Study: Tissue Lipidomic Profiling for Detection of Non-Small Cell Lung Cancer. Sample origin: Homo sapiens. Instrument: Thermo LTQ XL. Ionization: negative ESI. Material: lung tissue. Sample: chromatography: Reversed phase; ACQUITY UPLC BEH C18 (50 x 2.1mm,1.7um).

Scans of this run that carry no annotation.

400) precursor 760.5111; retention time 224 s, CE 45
m/z;Height %
78.958;100
79.933;55
89.048;54
106.126;62
140.011;80
149.095;69
260.937;64
475.219;66
552.994;71
672.447;74
680.161;72

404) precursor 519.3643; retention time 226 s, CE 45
m/z;Height %
66.041;12
78.958;100
85.971;11
101.863;12
135.893;12
237.230;14
448.428;14

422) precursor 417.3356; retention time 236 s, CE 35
m/z;Height %
68.075;81
137.074;87
163.126;100
225.047;89

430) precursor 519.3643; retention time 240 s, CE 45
m/z;Height %
54.998;79
67.101;89
151.991;84
241.936;97
359.971;87
465.965;90
469.320;100

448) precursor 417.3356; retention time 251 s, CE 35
m/z;Height %
55.815;47
66.842;44
67.067;40
91.482;100
103.034;47
118.394;44
167.628;51

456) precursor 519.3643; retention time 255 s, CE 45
m/z;Height %
51.749;25
52.063;21
57.405;25
91.483;100
91.488;38
99.811;30
112.669;26
140.211;37
140.425;29
172.726;28
218.789;28
365.566;30

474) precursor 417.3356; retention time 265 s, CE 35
m/z;Height %
63.903;71
70.003;84
85.868;90
87.991;100
89.965;87
111.916;93
151.131;96
264.214;88
362.006;96

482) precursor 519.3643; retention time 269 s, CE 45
m/z;Height %
83.069;72
208.898;82
261.736;77
318.344;89
408.422;100

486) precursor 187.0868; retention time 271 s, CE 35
m/z;Height %
65.013;31
65.997;35
80.960;8
89.013;9
90.008;10
91.028;10
97.064;9
99.924;27
115.019;34
116.927;8
117.146;9
125.096;100
131.865;9
143.023;8
160.038;9
160.051;17
161.034;10

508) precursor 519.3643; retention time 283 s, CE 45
m/z;Height %
53.063;71
56.087;78
70.068;88
127.152;100
128.032;94

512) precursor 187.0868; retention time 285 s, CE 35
m/z;Height %
65.013;24
65.997;35
71.104;8
84.929;9
90.008;28
99.044;11
99.924;44
115.020;17
115.919;30
116.024;13
116.927;13
119.024;15
125.096;100
166.975;9

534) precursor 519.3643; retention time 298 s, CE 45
m/z;Height %
96.958;100
101.849;76
145.876;63
199.141;60
203.094;64
288.362;70
317.087;73
363.658;66

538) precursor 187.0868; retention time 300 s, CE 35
m/z;Height %
65.013;15
65.997;16
89.013;5
90.008;8
99.044;14
99.924;100
115.020;14
115.038;4
115.920;41
116.024;6
116.927;28
125.023;27
125.096;27
128.034;6
159.019;5
160.015;8

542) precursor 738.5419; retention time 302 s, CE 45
m/z;Height %
57.033;6
59.012;47
61.987;100
69.033;10
71.012;7
78.958;93
111.081;5
115.039;31
122.000;5
140.011;36
163.016;6
196.037;16
203.181;8
227.200;5
239.238;19
279.232;6
324.657;4
555.964;6

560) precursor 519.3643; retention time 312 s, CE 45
m/z;Height %
86.905;35
162.892;100
222.032;36
272.781;34

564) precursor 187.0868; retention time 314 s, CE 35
m/z;Height %
65.013;11
65.997;10
89.013;7
90.008;6
99.044;14
99.924;100
100.932;8
115.020;10
115.920;53
116.927;30
125.023;24
125.096;29
129.936;4
140.024;5
143.024;4
143.898;4
160.014;8
160.051;4

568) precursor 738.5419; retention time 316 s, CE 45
m/z;Height %
56.164;9
56.428;9
61.987;100
78.958;46
91.487;58
151.485;12
176.250;11
208.668;13
212.486;11
262.972;12

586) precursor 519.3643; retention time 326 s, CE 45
m/z;Height %
51.561;27
54.517;27
72.138;31
91.483;100
91.488;83
141.793;35
149.426;35
159.461;36
257.216;36

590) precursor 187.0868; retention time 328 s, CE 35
m/z;Height %
65.013;10
65.997;14
89.013;6
90.009;11
99.044;10
99.924;100
100.933;7
115.020;17
115.919;51
116.024;7
116.927;28
125.023;19
125.096;37
130.016;6
140.024;8
143.024;8
159.019;6
160.015;9

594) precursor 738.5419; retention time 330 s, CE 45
m/z;Height %
61.987;100
78.958;34
228.926;33
255.233;45
464.033;33
710.176;36

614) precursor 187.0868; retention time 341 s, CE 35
m/z;Height %
65.013;20
65.997;12
89.013;6
90.008;16
93.008;5
99.044;4
99.924;100
115.019;14
115.920;51
116.927;28
121.040;4
125.023;12
125.096;38
140.024;4
143.024;8
159.019;6
160.014;10
160.051;5

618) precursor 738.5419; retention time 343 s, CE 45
m/z;Height %
78.958;21
140.010;13
279.233;100
280.236;9

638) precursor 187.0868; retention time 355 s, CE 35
m/z;Height %
65.013;18
99.971;12
125.096;100
133.821;11
171.944;13

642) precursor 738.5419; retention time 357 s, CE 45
m/z;Height %
78.958;100
140.011;5
168.042;33
277.217;6
279.234;33
281.249;6

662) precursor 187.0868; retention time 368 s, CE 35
m/z;Height %
60.042;8
65.013;15
65.997;18
97.065;15
125.023;24
125.096;100
126.129;8
140.024;10

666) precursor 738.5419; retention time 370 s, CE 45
m/z;Height %
59.013;5
78.958;100
79.062;4
102.068;4
122.000;5
140.011;12
168.042;21
186.137;6
266.025;5
274.184;5
277.218;18
279.233;35
280.236;7
281.249;28
418.667;5

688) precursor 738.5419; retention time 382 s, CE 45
m/z;Height %
78.958;100
140.010;22
168.042;38
245.956;25
279.235;35
281.249;21
542.266;24
562.646;23
633.432;20

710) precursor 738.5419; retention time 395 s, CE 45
m/z;Height %
59.012;15
78.958;39
140.011;21
196.037;10
255.233;100
256.236;9
259.245;4
279.233;4
303.233;10

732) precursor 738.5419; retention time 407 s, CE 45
m/z;Height %
59.012;19
78.958;40
122.000;4
140.011;22
196.037;10
255.233;100
256.236;8
303.234;14

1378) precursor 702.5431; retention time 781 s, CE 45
m/z;Height %
66.099;4
78.958;32
140.011;9
255.233;100
256.236;10
267.272;4
281.249;8
282.253;6
283.265;11
410.825;4
492.976;6

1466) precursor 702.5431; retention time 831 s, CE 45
m/z;Height %
78.958;79
152.995;44
156.049;15
203.231;15
249.935;16
255.233;100
272.869;19
281.248;64
282.252;51
283.264;48

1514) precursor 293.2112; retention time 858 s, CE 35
m/z;Height %
71.012;8
96.959;20
220.147;48
221.154;100
236.105;68
237.108;5

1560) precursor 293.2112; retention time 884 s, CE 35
m/z;Height %
96.959;26
192.114;7
220.146;42
221.154;100
222.157;8
236.106;60

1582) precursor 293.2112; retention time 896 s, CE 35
m/z;Height %
71.012;6
96.959;13
112.984;4
220.147;54
221.154;100
222.156;6
236.105;58
237.108;5

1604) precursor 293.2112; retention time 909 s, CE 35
m/z;Height %
71.012;7
96.959;32
192.115;4
220.147;47
221.154;100
222.156;7
236.105;63
237.109;4

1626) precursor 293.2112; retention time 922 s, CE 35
m/z;Height %
71.012;6
96.959;29
220.146;43
221.154;100
222.157;8
236.105;71
237.109;4

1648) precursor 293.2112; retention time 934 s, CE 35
m/z;Height %
71.012;8
96.959;27
192.115;6
218.093;4
220.147;52
221.154;100
222.157;7
236.105;56
237.109;6

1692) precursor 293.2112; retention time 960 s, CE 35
m/z;Height %
71.013;7
96.958;20
192.116;5
220.146;58
221.154;100
222.159;4
235.133;5
236.082;6
236.105;82
237.110;5
